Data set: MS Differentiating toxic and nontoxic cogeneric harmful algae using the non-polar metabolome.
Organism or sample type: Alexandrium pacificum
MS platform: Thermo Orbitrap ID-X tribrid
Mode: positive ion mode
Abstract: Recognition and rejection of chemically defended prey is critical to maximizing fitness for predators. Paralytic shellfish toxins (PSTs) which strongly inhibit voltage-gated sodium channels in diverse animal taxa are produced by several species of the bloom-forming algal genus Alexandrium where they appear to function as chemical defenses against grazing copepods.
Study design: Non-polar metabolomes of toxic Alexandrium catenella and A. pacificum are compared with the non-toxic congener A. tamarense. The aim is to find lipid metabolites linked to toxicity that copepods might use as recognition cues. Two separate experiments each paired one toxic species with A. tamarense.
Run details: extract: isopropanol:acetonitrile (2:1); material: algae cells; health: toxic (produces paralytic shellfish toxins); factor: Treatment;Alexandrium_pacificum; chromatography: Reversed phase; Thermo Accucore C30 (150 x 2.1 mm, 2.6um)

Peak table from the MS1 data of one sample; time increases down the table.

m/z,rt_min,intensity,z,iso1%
697.718,7.05,2.1e6,1,48
991.679,7.05,1.6e6,1,59
928.797,7.05,1.4e6,1,81
863.674,7.05,1.3e6,-,-
952.797,7.05,1.1e6,1,64
1014.755,7.05,9.3e5,-,-
860.725,7.05,9.1e5,-,-
1882.401,7.05,6.9e5,-,-
711.734,7.05,6.8e5,-,-
814.671,7.05,5.1e5,-,-
742.635,7.06,3.2e6,1,50
882.698,7.06,2.4e6,1,65
861.737,7.06,1.3e6,1,86
978.812,7.06,9.4e5,1,68
772.646,7.06,9.0e5,1,51
1347.967,7.06,8.0e5,1,75
968.828,7.06,6.7e5,-,-
1907.409,7.06,6.0e5,1,117
1807.375,7.06,5.2e5,-,-
988.796,7.07,1.2e6,1,66
954.812,7.07,1.0e6,1,75
1606.154,7.07,6.5e5,1,86
789.659,7.07,5.9e5,-,-
756.672,7.07,5.6e5,-,-
1417.123,7.07,5.3e5,1,102
906.755,7.08,4.5e6,1,67
1050.785,7.08,4.1e6,1,62
1082.836,7.08,4.0e6,1,84
1056.820,7.08,2.8e6,1,73
920.771,7.08,2.7e6,1,71
841.632,7.08,1.4e6,1,46
810.719,7.08,1.2e6,-,-
811.722,7.08,1.1e6,-,-
932.761,7.08,1.0e6,-,-
810.697,7.08,9.5e5,-,-
784.703,7.08,8.7e5,1,54
961.769,7.08,7.8e5,-,-
865.711,7.08,7.3e5,-,-
1054.844,7.08,6.9e5,-,-
930.813,7.08,6.9e5,-,-
978.776,7.08,6.8e5,-,-
850.683,7.08,6.5e5,-,-
880.739,7.08,5.9e5,1,57
894.719,7.08,5.3e5,-,-
716.619,7.09,2.4e6,1,45
888.764,7.09,1.4e6,-,-
866.635,7.09,1.2e6,-,-
918.718,7.09,1.2e6,1,57
815.675,7.09,1.2e6,-,-
939.784,7.09,9.2e5,1,27
1030.806,7.09,9.1e5,1,69
1130.808,7.09,8.3e5,1,75
913.769,7.09,6.0e5,-,-
933.796,7.09,5.9e5,-,-
958.808,7.09,5.3e5,-,-
1155.327,7.10,1.6e6,1,83
862.713,7.11,1.0e6,1,78
944.734,7.11,6.9e5,1,78
972.802,7.12,4.5e6,1,81
966.755,7.12,3.6e6,1,69
760.645,7.12,2.3e6,1,60
893.663,7.12,2.1e6,1,71
917.743,7.12,1.2e6,-,-
994.786,7.12,1.1e6,1,76
960.765,7.12,9.9e5,-,-
810.638,7.12,9.4e5,1,61
840.687,7.12,8.7e5,-,-
696.614,7.12,8.5e5,1,51
1809.392,7.12,8.0e5,1,89
932.792,7.12,6.8e5,-,-
991.800,7.12,6.6e5,-,-
878.745,7.13,3.3e6,1,70
904.760,7.13,2.9e6,1,79
642.603,7.13,2.7e6,1,49
950.723,7.13,2.3e6,1,73
1859.411,7.13,1.1e6,1,144
794.666,7.13,9.1e5,1,57
948.823,7.13,5.8e5,-,-
993.694,7.13,3.4e6,1,65
887.753,7.13,2.3e6,-,-
1016.770,7.13,2.1e6,-,-
854.745,7.13,2.1e6,1,50
834.719,7.13,1.9e6,1,72
932.735,7.13,1.7e6,1,66
1909.429,7.13,8.4e5,1,168
864.677,7.13,7.8e5,-,-
1341.079,7.13,7.0e5,1,130
930.719,7.13,5.8e5,-,-
1758.367,7.13,5.2e5,1,56
684.614,7.14,2.4e6,1,39
1000.739,7.14,1.0e6,1,52
908.761,7.14,9.6e5,-,-
754.692,7.14,9.4e5,1,45
1032.880,7.14,6.2e5,1,68
647.559,7.14,6.1e5,-,-
565.603,7.14,6.0e5,1,45
909.716,7.14,5.9e5,-,-
1096.852,7.15,4.1e6,1,77
824.677,7.15,2.3e6,1,61
948.786,7.15,2.2e6,1,74
1070.836,7.15,1.7e6,1,70
748.645,7.15,1.4e6,1,57
1018.864,7.15,1.4e6,1,48
1808.385,7.15,1.3e6,-,-
1807.382,7.15,6.5e5,-,-
1493.153,7.15,5.9e5,1,76
883.758,7.15,5.9e5,-,-
1113.878,7.15,5.8e5,1,53
1961.450,7.15,5.7e5,-,-
936.766,7.16,4.3e6,1,61
982.750,7.16,1.6e6,1,66
1006.843,7.16,1.2e6,1,69
977.742,7.16,1.2e6,-,-
1519.169,7.16,1.1e6,1,133
891.705,7.16,1.1e6,-,-
1832.383,7.16,7.2e5,1,98
868.739,7.16,6.8e5,-,-
1704.322,7.16,6.5e5,1,141
1757.361,7.16,6.5e5,-,-
1729.335,7.16,6.0e5,1,160
963.784,7.16,6.0e5,-,-
1857.397,7.16,5.6e5,1,135
933.716,7.16,5.2e5,1,66
1299.032,7.16,5.2e5,1,120
933.774,7.17,3.6e6,1,35
891.647,7.17,3.5e6,1,58
865.632,7.17,3.1e6,1,62
848.677,7.17,2.9e6,1,76
862.748,7.17,2.2e6,-,-
916.727,7.17,1.4e6,-,-
920.734,7.17,9.3e5,1,64
173.448,7.17,8.4e5,-,-
986.781,7.17,7.5e5,1,71
1603.002,7.17,7.1e5,1,49
1755.351,7.17,5.8e5,-,-
786.661,7.18,3.4e6,1,50
798.661,7.18,3.3e6,1,43
718.635,7.18,3.1e6,1,50
746.609,7.18,1.4e6,1,49
980.791,7.18,8.6e5,1,41
764.656,7.18,6.3e5,1,64
954.776,7.19,4.6e6,1,51
928.760,7.19,3.4e6,1,64
862.750,7.19,3.2e6,1,64
888.765,7.19,2.9e6,1,65
868.651,7.19,9.5e5,1,29
750.640,7.19,8.7e5,-,-
984.765,7.19,7.6e5,-,-
1393.121,7.19,7.3e5,1,115
782.666,7.19,6.9e5,-,-
976.760,7.19,6.0e5,1,81
838.750,7.20,3.2e6,1,56
992.770,7.20,2.0e6,-,-
867.706,7.20,9.0e5,1,54
1000.824,7.20,5.2e5,-,-
969.694,7.21,3.6e6,1,76
1911.444,7.21,6.2e5,1,104
843.705,7.21,5.7e5,1,73
1021.805,7.21,5.1e5,-,-
1419.138,7.22,2.3e6,1,87
1445.153,7.22,2.0e6,1,76
865.689,7.22,1.7e6,1,47
1229.346,7.22,1.7e6,1,95
917.733,7.22,1.1e6,-,-
1961.459,7.22,8.7e5,1,89
959.732,7.22,6.8e5,1,53
736.645,7.22,5.9e5,-,-
1042.786,7.23,2.4e6,1,88
926.723,7.23,2.3e6,1,63
1070.817,7.23,7.8e5,-,-
1002.755,7.23,7.6e5,1,63
587.467,7.23,5.3e5,-,-
922.771,7.24,3.4e6,1,64
992.849,7.24,2.0e6,1,50
917.721,7.24,1.2e6,1,47
1232.344,7.24,9.6e5,1,56
1006.865,7.24,9.0e5,1,101
1835.412,7.24,7.2e5,1,118
843.647,7.24,3.7e6,1,48
912.765,7.24,3.6e6,1,62
866.724,7.24,1.8e6,1,72
894.755,7.24,1.1e6,1,53
1885.428,7.24,8.1e5,1,143
896.734,7.24,7.9e5,1,78
1715.324,7.24,5.6e5,-,-
786.701,7.25,3.7e6,1,58
800.716,7.25,2.2e6,1,65
1709.365,7.25,1.1e6,1,116
173.448,7.25,1.0e6,-,-
816.687,7.25,6.4e5,-,-
986.781,7.25,6.3e5,-,-
909.637,7.25,5.4e5,-,-
850.692,7.26,4.3e6,1,60
867.647,7.26,3.0e6,1,64
916.739,7.26,2.9e6,1,79
1760.385,7.26,2.4e6,1,59
774.661,7.26,2.1e6,1,63
1733.366,7.26,1.4e6,1,120
1759.382,7.26,1.3e6,-,-
930.812,7.26,1.2e6,1,88
842.696,7.26,9.9e5,-,-
882.719,7.26,9.5e5,1,52
760.622,7.26,9.2e5,-,-
1684.354,7.26,7.4e5,1,63
695.576,7.26,6.6e5,-,-
1764.337,7.26,6.1e5,-,-
965.800,7.26,6.0e5,-,-
744.651,7.26,5.6e5,-,-
782.703,7.26,5.4e5,1,45
1534.153,7.27,3.0e6,1,104
906.812,7.27,2.7e6,1,66
900.708,7.27,2.1e6,1,68
369.352,7.27,1.6e6,1,23
841.689,7.27,1.1e6,-,-
820.703,7.27,7.1e5,-,-
1766.346,7.27,6.1e5,-,-
920.828,7.28,1.6e6,1,63
943.736,7.28,1.3e6,1,59
730.614,7.28,1.1e6,1,58
946.749,7.28,1.0e6,1,63
1407.138,7.28,8.8e5,1,53
1811.413,7.28,8.5e5,1,109
1861.425,7.28,8.0e5,1,92
944.828,7.28,7.8e5,-,-
864.755,7.28,7.1e5,-,-
1008.859,7.28,5.7e5,-,-
1077.868,7.28,5.6e5,-,-
964.797,7.28,5.5e5,-,-
968.770,7.29,1.8e6,-,-
870.755,7.29,1.6e6,1,47
956.828,7.29,1.6e6,1,86
932.828,7.29,1.0e6,1,61
846.755,7.29,8.4e5,1,85
970.843,7.29,8.3e5,1,58
1086.818,7.29,8.2e5,1,73
1433.153,7.29,7.8e5,1,114
1084.852,7.29,7.7e5,1,59
978.755,7.29,7.3e5,-,-
996.801,7.29,7.0e5,-,-
1146.942,7.29,6.0e5,1,76
870.719,7.29,5.5e5,-,-
1242.984,7.29,5.5e5,1,99
811.722,7.29,5.2e5,-,-
945.694,7.30,3.0e6,1,67
1096.852,7.30,2.6e6,1,69
1018.786,7.30,1.9e6,1,81
856.739,7.30,1.7e6,1,62
974.817,7.30,1.6e6,-,-
891.705,7.30,1.3e6,1,50
832.739,7.30,1.3e6,1,70
812.734,7.30,1.2e6,1,51
883.758,7.30,9.0e5,-,-
890.781,7.30,8.7e5,1,85
817.690,7.30,6.8e5,-,-
881.764,7.30,5.6e5,-,-
478.389,7.31,4.3e6,-,-
995.710,7.31,4.2e6,1,78
754.635,7.31,3.0e6,1,64
737.608,7.31,2.0e6,1,73
698.630,7.31,1.0e6,1,52
980.828,7.31,8.8e5,1,60
865.769,7.31,8.1e5,-,-
1864.446,7.31,5.7e5,1,77
1046.817,7.31,5.7e5,-,-
1963.475,7.31,5.7e5,1,118
1110.848,7.32,1.4e6,1,71
1045.725,7.32,1.0e6,1,58
882.755,7.32,9.9e5,-,-
1914.463,7.32,8.6e5,-,-
810.719,7.32,7.5e5,-,-
1402.967,7.33,4.1e6,1,89
1303.364,7.33,1.4e6,1,99
952.739,7.33,1.4e6,1,61
962.781,7.33,9.7e5,-,-
1006.843,7.33,9.5e5,1,52
1124.864,7.33,8.1e5,1,94
1838.430,7.33,6.1e5,-,-
1021.862,7.33,6.1e5,-,-
1888.447,7.33,5.3e5,-,-
838.750,7.34,2.9e6,1,53
784.718,7.34,1.5e6,1,67
843.705,7.34,1.4e6,1,51
871.822,7.34,1.4e6,1,52
784.703,7.34,1.3e6,1,42
892.740,7.34,1.2e6,1,88
720.650,7.34,1.1e6,1,61
173.449,7.34,9.9e5,-,-
1012.796,7.34,9.8e5,1,86
1086.849,7.34,7.1e5,1,68
1021.726,7.34,6.0e5,-,-
1020.859,7.34,5.5e5,-,-
1064.828,7.34,5.5e5,-,-
1101.867,7.34,5.2e5,-,-
869.663,7.35,3.1e6,1,66
800.677,7.35,1.8e6,1,64
885.839,7.35,9.5e5,1,66
922.840,7.35,6.6e5,-,-
1505.153,7.35,6.3e5,1,108
1762.400,7.36,1.2e6,-,-
972.765,7.36,1.2e6,1,60
775.621,7.36,1.0e6,1,40
1327.063,7.36,9.9e5,1,85
1811.413,7.36,8.3e5,1,101
750.661,7.36,5.9e5,-,-
1767.356,7.36,5.8e5,-,-
1785.396,7.36,5.2e5,1,138
876.708,7.36,3.5e6,1,58
724.645,7.36,5.4e5,-,-
882.776,7.37,1.3e6,1,50
798.676,7.37,1.1e6,1,51
711.572,7.37,7.1e5,1,53
872.770,7.38,4.4e6,1,70
1473.184,7.38,3.9e6,1,91
1421.153,7.38,3.1e6,1,99
1066.786,7.38,2.5e6,1,77
943.758,7.38,1.9e6,-,-
816.708,7.38,1.5e6,1,68
908.792,7.38,1.1e6,1,69
906.776,7.38,1.0e6,1,53
748.661,7.38,7.0e5,1,42
844.739,7.38,6.1e5,1,69
793.632,7.39,3.1e6,1,45
942.756,7.39,1.8e6,-,-
1036.833,7.40,2.8e6,1,64
978.755,7.40,2.7e6,1,78
1051.852,7.40,1.5e6,1,34
1050.849,7.40,1.4e6,-,-
971.710,7.40,1.2e6,1,86
846.718,7.40,1.0e6,1,54
1379.106,7.40,5.2e5,1,92
845.663,7.41,3.3e6,1,60
868.739,7.41,2.5e6,1,59
1405.122,7.41,1.5e6,1,92
661.556,7.41,5.5e5,1,47
994.777,7.42,2.1e6,-,-
888.766,7.42,1.9e6,1,58
1713.396,7.42,1.6e6,1,132
810.734,7.42,1.3e6,1,56
868.720,7.42,9.8e5,-,-
956.791,7.42,9.3e5,-,-
1687.380,7.42,9.2e5,1,86
1661.365,7.42,6.3e5,1,109
545.456,7.42,6.2e5,-,-
897.838,7.42,5.5e5,1,83
1506.018,7.42,5.4e5,-,-
896.770,7.43,1.2e6,1,72
1737.397,7.43,1.2e6,1,136
911.653,7.43,6.8e5,-,-
1793.372,7.43,5.8e5,-,-
796.739,7.43,5.4e5,-,-
712.645,7.44,4.6e6,1,50
1763.412,7.44,3.0e6,1,118
1813.427,7.44,2.5e6,1,137
782.724,7.44,1.3e6,1,60
948.765,7.44,1.0e6,1,84
1768.368,7.44,1.0e6,1,109
1863.443,7.44,8.5e5,1,148
1219.384,7.44,6.7e5,-,-
734.702,7.44,6.6e5,1,49
361.222,7.44,5.2e5,-,-
776.677,7.45,2.8e6,1,49
946.786,7.45,1.9e6,1,65
1787.412,7.45,1.7e6,1,159
1431.137,7.45,9.9e5,1,123
878.723,7.45,9.1e5,-,-
930.745,7.45,8.6e5,-,-
996.801,7.45,6.5e5,1,81
1837.428,7.45,6.5e5,1,145
945.694,7.46,4.0e6,1,66
1378.383,7.46,1.3e6,1,87
846.755,7.46,9.2e5,1,48
1377.383,7.46,8.3e5,-,-
936.859,7.46,7.4e5,-,-
1818.383,7.46,6.2e5,1,131
1567.038,7.47,3.5e6,1,102
866.781,7.47,3.1e6,1,60
892.796,7.47,2.2e6,1,60
958.786,7.47,1.7e6,1,82
1570.047,7.47,7.2e5,-,-
1488.204,7.47,6.4e5,-,-
1518.077,7.47,6.4e5,1,106
998.781,7.47,5.4e5,1,72
493.408,7.47,5.3e5,-,-
1018.786,7.47,3.6e6,1,75
173.448,7.47,1.1e6,-,-
788.655,7.47,8.5e5,1,60
1461.184,7.47,6.7e5,1,111
836.713,7.47,6.1e5,-,-
884.771,7.48,4.3e6,1,70
898.786,7.48,2.1e6,-,-
1544.093,7.48,2.0e6,1,113
1027.851,7.48,1.6e6,-,-
808.739,7.48,1.4e6,1,46
810.697,7.48,1.2e6,1,36
1450.176,7.48,9.0e5,1,33
822.755,7.48,7.2e5,1,74
848.770,7.48,5.3e5,1,58
786.734,7.49,3.1e6,1,64
899.790,7.49,1.9e6,-,-
792.687,7.49,6.6e5,-,-
